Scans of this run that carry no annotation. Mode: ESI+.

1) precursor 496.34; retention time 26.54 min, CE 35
478.39,100;184.16,36;479.43,25

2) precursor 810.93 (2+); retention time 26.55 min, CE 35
736.63,100;680.04,61;666.16,22;1164.67,18;788.10,16;737.53,15;681.10,13;723.09,10;1165.68,9;1221.64,9

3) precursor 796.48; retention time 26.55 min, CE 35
764.57,100;765.51,42;762.49,21;763.73,17;471.47,10;543.45,9;512.38,9;472.32,8;473.29,8;777.61,8

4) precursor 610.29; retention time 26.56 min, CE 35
448.27,100;397.25,100;449.30,26;398.31,24;577.31,22;195.13,16;365.28,15;436.21,12;368.31,11;236.15,7

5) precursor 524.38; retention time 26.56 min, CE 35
506.35,100;184.16,65;507.42,32;504.42,18;185.14,5

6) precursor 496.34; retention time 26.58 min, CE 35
478.39,100;184.10,41;479.36,23

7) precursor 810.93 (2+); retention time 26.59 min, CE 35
737.24,100;680.09,93;736.40,88;1164.60,28;666.15,26;681.08,25;788.17,24;722.66,22;1165.61,17;1221.64,13

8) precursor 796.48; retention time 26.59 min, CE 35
764.56,100;765.51,35;762.50,23;763.75,18;471.38,13;777.56,12;472.53,11;778.53,10;512.35,9;779.52,8

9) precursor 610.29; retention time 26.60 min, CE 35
448.28,100;397.27,97;398.32,24;449.29,22;577.34,19;195.13,15;368.34,10;365.35,10;578.31,8;436.26,7

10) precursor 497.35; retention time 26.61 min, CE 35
478.39,100;184.14,39;479.36,27;480.47,4

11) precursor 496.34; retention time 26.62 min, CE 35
478.43,100;184.06,38;479.44,26;185.12,3

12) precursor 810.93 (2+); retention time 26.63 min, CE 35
736.67,100;680.08,69;666.12,21;1164.63,20;737.60,19;1165.66,13;681.11,12;788.67,12;722.40,10;723.06,10

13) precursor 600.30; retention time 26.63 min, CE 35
453.35,100;454.45,23;350.25,4;368.21,3

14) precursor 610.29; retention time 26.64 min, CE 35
397.26,100;448.30,93;577.28,26;398.32,24;449.27,23;195.20,13;436.27,12;365.29,10;368.25,10;236.24,7

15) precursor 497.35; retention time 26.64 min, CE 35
478.38,100;184.11,40;479.40,25;480.58,3

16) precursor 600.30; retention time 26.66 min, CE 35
453.27,100;454.30,23;368.26,3;350.31,3

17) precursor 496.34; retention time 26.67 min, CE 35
478.38,100;184.11,44;479.37,25

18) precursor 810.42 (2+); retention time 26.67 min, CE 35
736.65,100;680.18,55;666.12,19;722.66,19;1164.56,18;788.21,17;737.52,16;681.08,12;1221.62,11;1165.56,10

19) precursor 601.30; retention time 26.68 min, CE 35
453.30,100;454.32,25;455.36,7;368.27,4;350.34,3

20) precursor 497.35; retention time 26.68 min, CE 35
478.33,100;184.10,39;479.36,24;480.39,4;185.16,2

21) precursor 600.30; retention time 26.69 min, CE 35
453.35,100;454.38,24;350.26,5;368.18,4

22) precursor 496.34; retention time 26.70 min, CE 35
478.42,100;184.15,45;479.43,26

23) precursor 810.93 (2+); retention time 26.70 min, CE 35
736.45,100;680.10,97;737.11,78;788.18,28;1164.66,28;722.62,26;681.07,19;1165.63,19;666.60,18;1221.72,14

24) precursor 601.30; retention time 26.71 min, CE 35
453.28,100;454.30,23;455.30,6;368.23,4;350.28,3

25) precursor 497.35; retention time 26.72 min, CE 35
478.40,100;184.10,44;479.44,26;480.48,4;185.16,2

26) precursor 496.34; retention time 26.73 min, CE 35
478.38,100;184.13,41;479.44,26;185.16,2

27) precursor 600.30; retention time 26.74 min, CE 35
453.33,100;454.45,23;350.23,4;368.23,4

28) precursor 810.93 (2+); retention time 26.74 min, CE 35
736.66,100;680.09,54;666.11,18;1164.60,18;737.61,18;722.67,17;788.19,16;681.14,11;1165.58,10;1221.63,9

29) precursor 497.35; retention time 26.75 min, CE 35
478.39,100;184.11,41;479.43,25;480.51,3;185.19,3

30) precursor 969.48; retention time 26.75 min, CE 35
429.24,100;591.25,72;411.27,67;393.27,42;805.17,27;951.38,25;823.22,19;737.27,14;573.27,13;933.49,9

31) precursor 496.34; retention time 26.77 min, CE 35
478.43,100;184.17,43;479.54,24;185.20,2

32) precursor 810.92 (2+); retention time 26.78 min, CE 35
736.62,100;680.53,32;679.79,29;737.55,25;1164.61,17;788.13,17;666.07,16;722.60,15;1165.58,10;1065.52,9

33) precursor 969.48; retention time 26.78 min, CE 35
411.43,100;429.27,99;591.45,62;951.51,45;573.34,25;393.35,21;805.42,19;823.21,14;737.49,13;719.54,10

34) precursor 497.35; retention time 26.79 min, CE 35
478.41,100;184.18,41;479.39,24;480.37,5

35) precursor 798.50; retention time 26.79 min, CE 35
766.50,100;767.60,43;764.53,23;765.63,21;545.42,15;473.39,14;514.46,8;546.39,7;779.64,7;749.52,6

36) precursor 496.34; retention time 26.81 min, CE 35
478.39,100;184.15,44;479.52,24;185.20,3

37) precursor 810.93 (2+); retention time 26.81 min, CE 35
737.11,100;680.07,92;736.36,87;1164.52,39;788.29,31;1165.58,24;681.01,18;792.69,18;665.93,18;1221.57,15

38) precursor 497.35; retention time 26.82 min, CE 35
478.43,100;184.06,37;479.45,26;480.52,5;185.15,3

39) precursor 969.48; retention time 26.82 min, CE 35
429.33,100;951.32,65;411.30,53;393.31,40;591.41,38;573.48,33;823.24,30;886.39,19;887.01,17;907.34,14

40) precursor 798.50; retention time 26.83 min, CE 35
766.58,100;767.56,48;764.50,39;473.37,19;765.49,15;545.37,14;778.47,13;779.53,11;474.42,11;748.56,10

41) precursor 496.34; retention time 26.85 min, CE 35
478.45,100;184.10,42;479.54,24

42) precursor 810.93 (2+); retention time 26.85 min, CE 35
680.11,100;736.48,96;737.12,86;1164.62,33;722.62,30;788.16,29;681.10,23;666.68,21;1165.64,19;665.83,18

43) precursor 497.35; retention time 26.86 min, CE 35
478.39,100;184.12,41;479.40,21;480.52,5;185.16,3

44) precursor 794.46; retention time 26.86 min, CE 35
472.34,100;471.43,69;762.52,46;473.39,25;763.50,25;776.50,17;777.50,17;470.52,15;454.34,14;455.41,14

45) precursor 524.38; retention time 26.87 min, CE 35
506.43,100;184.12,63;507.49,24;504.44,15;505.46,6;185.20,3;277.10,2

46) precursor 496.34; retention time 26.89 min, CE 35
478.45,100;184.15,45;479.57,26;185.15,3

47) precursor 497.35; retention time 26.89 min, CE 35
478.39,100;184.19,40;479.39,25;185.21,3;480.40,3

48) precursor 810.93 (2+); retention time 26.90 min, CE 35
680.06,100;736.47,87;737.11,67;666.14,30;722.65,28;1164.59,25;788.15,25;681.18,22;1165.60,20;727.71,13

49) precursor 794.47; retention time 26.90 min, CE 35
472.27,100;471.33,37;762.45,37;455.27,19;473.29,17;763.50,15;777.45,12;776.46,11;454.33,11;778.49,10

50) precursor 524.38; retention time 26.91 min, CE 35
506.51,100;184.11,76;507.55,28;504.42,16;505.58,12;185.17,5;489.36,3;478.31,2

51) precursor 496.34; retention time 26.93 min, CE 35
478.38,100;184.10,45;479.51,22;185.19,2

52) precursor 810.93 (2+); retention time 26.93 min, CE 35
736.66,100;680.06,57;788.13,26;1164.63,20;737.55,19;722.68,18;1065.59,15;666.17,14;681.10,13;1165.52,10

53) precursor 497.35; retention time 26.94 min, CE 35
478.43,100;184.22,38;479.43,25;480.42,4;185.17,2

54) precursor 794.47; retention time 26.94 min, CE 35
472.28,100;471.33,39;762.49,30;473.30,18;455.37,13;763.53,11;777.49,9;776.45,7;454.47,7;470.33,7

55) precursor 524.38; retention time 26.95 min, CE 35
506.34,100;184.18,51;507.49,25;504.39,15;185.18,4;277.30,2;489.26,2

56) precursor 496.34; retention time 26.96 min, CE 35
478.33,100;184.22,42;479.43,21;185.09,3

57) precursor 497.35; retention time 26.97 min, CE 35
478.36,100;184.14,37;479.40,24;480.40,4;185.22,2

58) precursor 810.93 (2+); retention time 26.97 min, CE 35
736.32,100;680.07,97;737.10,92;1164.59,33;788.18,26;681.06,26;1165.54,25;722.57,24;666.58,19;1065.51,17

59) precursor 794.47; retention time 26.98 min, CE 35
472.29,100;471.29,41;762.47,27;473.31,19;455.33,15;763.49,11;777.58,10;776.49,10;470.28,7;744.45,6

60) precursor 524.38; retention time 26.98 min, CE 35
506.34,100;184.12,73;507.53,23;504.47,15;378.30,2

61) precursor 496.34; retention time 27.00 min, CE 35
478.38,100;184.19,42;479.49,18;185.19,3

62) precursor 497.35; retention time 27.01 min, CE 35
478.45,100;184.10,40;479.44,27;480.46,3;185.19,3

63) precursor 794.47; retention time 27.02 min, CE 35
472.29,100;471.31,36;762.46,26;473.39,18;455.39,13;777.43,10;763.47,9;454.44,8;470.38,7;776.54,6

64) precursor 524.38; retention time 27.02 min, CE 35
506.41,100;184.20,62;507.40,25;504.44,14;472.27,8;185.23,3;383.13,3;473.45,2

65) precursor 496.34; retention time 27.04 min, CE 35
478.39,100;184.23,45;479.40,25

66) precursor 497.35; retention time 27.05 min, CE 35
478.43,100;184.18,38;479.46,26;480.51,5;185.21,2

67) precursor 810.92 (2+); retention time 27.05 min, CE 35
736.67,100;680.70,32;679.90,30;1164.60,21;666.13,18;737.52,18;722.66,14;788.21,14;1165.58,9;1065.47,8

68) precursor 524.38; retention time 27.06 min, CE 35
506.37,100;184.14,58;507.39,23;504.37,11;472.21,10;383.19,4;185.21,4;514.29,2

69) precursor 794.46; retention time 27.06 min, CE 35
472.32,100;471.51,60;762.52,31;473.30,24;455.33,18;777.53,15;763.48,13;776.53,12;470.39,9;744.38,8

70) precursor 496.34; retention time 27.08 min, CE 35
478.38,100;184.14,40;479.45,25;185.24,3

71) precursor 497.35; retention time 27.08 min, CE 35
478.40,100;184.13,41;479.37,23;185.17,3;480.51,2

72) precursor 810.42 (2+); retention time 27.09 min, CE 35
737.12,100;736.36,96;680.12,95;722.69,33;788.21,32;1164.68,32;666.11,29;793.64,19;1221.69,16;681.03,14

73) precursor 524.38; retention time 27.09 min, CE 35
506.40,100;184.14,71;507.46,31;504.44,14;472.38,12;505.37,5;185.26,4;383.31,4

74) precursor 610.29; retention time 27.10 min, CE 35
448.25,100;397.29,94;449.27,27;577.36,23;398.31,22;195.14,16;436.16,14;365.28,14;578.30,9;368.41,8

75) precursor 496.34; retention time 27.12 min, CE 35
478.46,100;184.15,42;479.51,21

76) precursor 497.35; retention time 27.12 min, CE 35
478.36,100;184.21,40;479.40,22;480.42,3;185.18,3

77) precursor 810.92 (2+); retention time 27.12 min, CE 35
680.10,100;736.38,97;736.98,79;1164.64,38;666.08,33;722.70,30;788.15,29;737.61,25;1165.66,24;680.97,23

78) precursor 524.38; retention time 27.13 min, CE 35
506.37,100;184.11,61;507.41,27;504.43,12;472.25,11;383.26,4;185.28,3

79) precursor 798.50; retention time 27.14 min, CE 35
766.42,100;767.52,38;545.40,17;764.55,16;544.48,13;779.65,11;778.58,8;546.40,7;514.37,7;473.33,6

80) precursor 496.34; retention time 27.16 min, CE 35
478.38,100;184.14,42;479.47,25;185.23,2

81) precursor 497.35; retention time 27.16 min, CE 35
478.43,100;184.06,40;479.46,22;480.56,3

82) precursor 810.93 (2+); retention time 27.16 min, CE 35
736.66,100;679.83,30;680.57,30;666.10,18;737.54,18;788.23,17;1164.58,15;1165.61,14;723.14,9;1221.64,9

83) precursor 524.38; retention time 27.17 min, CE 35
506.43,100;184.24,56;507.53,28;504.55,14;503.93,5;472.41,3;185.21,2

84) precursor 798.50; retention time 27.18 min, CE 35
766.62,100;767.56,54;766.02,46;764.51,28;514.37,19;545.42,18;778.50,16;779.49,15;471.31,14;780.51,14

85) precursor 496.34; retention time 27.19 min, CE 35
478.40,100;184.16,48;479.38,22;185.19,3

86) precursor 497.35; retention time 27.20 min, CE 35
478.35,100;184.09,36;479.43,22;480.52,4;185.17,3

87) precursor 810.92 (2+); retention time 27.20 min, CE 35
736.66,100;680.12,63;737.58,20;1164.61,20;666.14,20;722.63,15;787.97,12;1165.66,12;681.07,10;1221.63,9

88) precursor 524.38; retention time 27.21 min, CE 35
506.36,100;184.21,61;507.38,27;504.43,13;185.21,5

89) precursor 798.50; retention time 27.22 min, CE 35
766.53,100;767.55,37;764.46,32;471.34,23;514.38,22;765.70,21;779.57,20;472.36,12;778.53,12;780.57,9

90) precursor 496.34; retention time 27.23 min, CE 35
478.41,100;184.09,40;479.45,22

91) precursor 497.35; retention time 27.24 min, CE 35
478.41,100;184.20,42;479.39,24;480.40,4;185.17,3

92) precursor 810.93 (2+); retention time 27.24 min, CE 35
680.14,100;737.12,99;736.38,84;788.24,29;1164.65,26;722.74,23;1165.60,17;681.05,16;665.90,16;1065.53,15

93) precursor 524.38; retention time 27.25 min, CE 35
506.39,100;184.15,57;507.54,24;504.47,12;185.14,2;319.39,2

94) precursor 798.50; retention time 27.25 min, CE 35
766.59,100;764.56,52;767.54,45;765.68,29;471.33,27;514.39,26;779.55,21;472.35,18;544.40,14;778.53,13

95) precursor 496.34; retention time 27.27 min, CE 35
478.37,100;184.09,44;479.45,22

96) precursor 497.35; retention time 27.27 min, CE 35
478.41,100;184.11,45;479.42,25;480.45,3;185.21,3

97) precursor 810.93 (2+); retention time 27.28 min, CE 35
736.43,100;737.11,74;680.09,63;1164.61,30;788.10,28;666.08,27;722.74,26;681.03,17;1065.56,17;1221.66,13

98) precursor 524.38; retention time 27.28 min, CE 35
506.45,100;184.13,70;507.47,26;504.43,12;505.51,6;185.26,4;383.23,2

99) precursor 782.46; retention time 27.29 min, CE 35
530.39,100;764.50,77;765.50,61;762.52,58;763.49,49;473.33,42;531.44,36;471.42,30;472.35,24;766.53,20

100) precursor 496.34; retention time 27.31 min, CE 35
478.36,100;184.14,46;479.44,24;185.23,2

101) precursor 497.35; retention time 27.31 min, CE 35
478.40,100;184.21,39;479.38,23;480.46,3

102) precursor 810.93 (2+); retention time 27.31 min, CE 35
736.66,100;680.15,56;1164.64,20;666.17,20;788.18,20;737.55,19;722.63,17;1165.63,10;681.09,10;1221.64,9

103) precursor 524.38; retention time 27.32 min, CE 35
506.41,100;184.13,51;507.44,23;504.48,11;185.12,5;383.29,4

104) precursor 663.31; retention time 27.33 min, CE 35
281.17,100;645.29,87;627.22,78;453.31,71;473.01,52;435.38,45;471.13,38;299.19,16;644.60,12;211.21,12

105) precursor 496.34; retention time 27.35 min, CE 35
478.40,100;184.12,42;479.39,20;185.18,2

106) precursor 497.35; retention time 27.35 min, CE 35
478.38,100;184.06,48;479.42,29;480.37,4

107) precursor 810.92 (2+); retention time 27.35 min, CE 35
736.64,100;680.49,37;679.83,31;666.16,19;722.77,19;1164.57,19;737.61,19;1165.55,12;1065.54,12;1221.63,11

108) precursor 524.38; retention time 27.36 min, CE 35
506.41,100;184.20,53;507.44,26;383.29,11;504.37,10;185.12,3;384.25,3;492.25,3;351.32,2;277.25,2

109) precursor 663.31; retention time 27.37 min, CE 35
281.10,100;453.24,75;645.24,72;627.21,60;435.28,49;473.17,48;471.08,35;299.20,20;609.28,14;427.37,10

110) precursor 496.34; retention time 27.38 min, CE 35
478.43,100;184.12,40;479.44,19;185.26,3

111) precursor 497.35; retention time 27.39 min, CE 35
478.37,100;184.06,41;479.37,23;185.17,3;480.47,3

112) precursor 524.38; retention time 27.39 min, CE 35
506.38,100;184.15,57;507.42,23;383.17,12;504.39,10;384.16,4;351.22,4;492.23,3;185.19,3

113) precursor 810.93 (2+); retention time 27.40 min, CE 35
736.59,100;680.05,76;737.59,23;1164.65,20;666.17,20;788.22,15;722.77,15;681.19,13;1165.61,13;1065.51,8

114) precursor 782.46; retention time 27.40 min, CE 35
473.34,100;764.54,99;530.44,80;765.51,71;561.46,61;763.54,56;762.53,54;474.46,32;766.56,31;531.49,29

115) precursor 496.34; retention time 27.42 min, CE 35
478.42,100;184.13,47;479.38,25

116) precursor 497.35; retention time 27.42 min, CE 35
478.39,100;184.09,40;479.42,27;480.48,4;185.23,2

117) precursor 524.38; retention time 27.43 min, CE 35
506.40,100;184.22,53;507.51,24;383.33,12;504.41,12;384.36,2;185.25,2

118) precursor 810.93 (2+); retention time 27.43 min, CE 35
736.62,100;680.58,33;679.89,29;737.61,22;1164.57,22;666.21,20;722.64,15;1165.54,13;787.90,10;1221.73,9

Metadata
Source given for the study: Solanum melongena
MS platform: LTQ-FT (Thermo Fisher Scientific)
This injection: organism: Solanum melongena; cultivar: Senryounigou; tissue: peel of fruit
Data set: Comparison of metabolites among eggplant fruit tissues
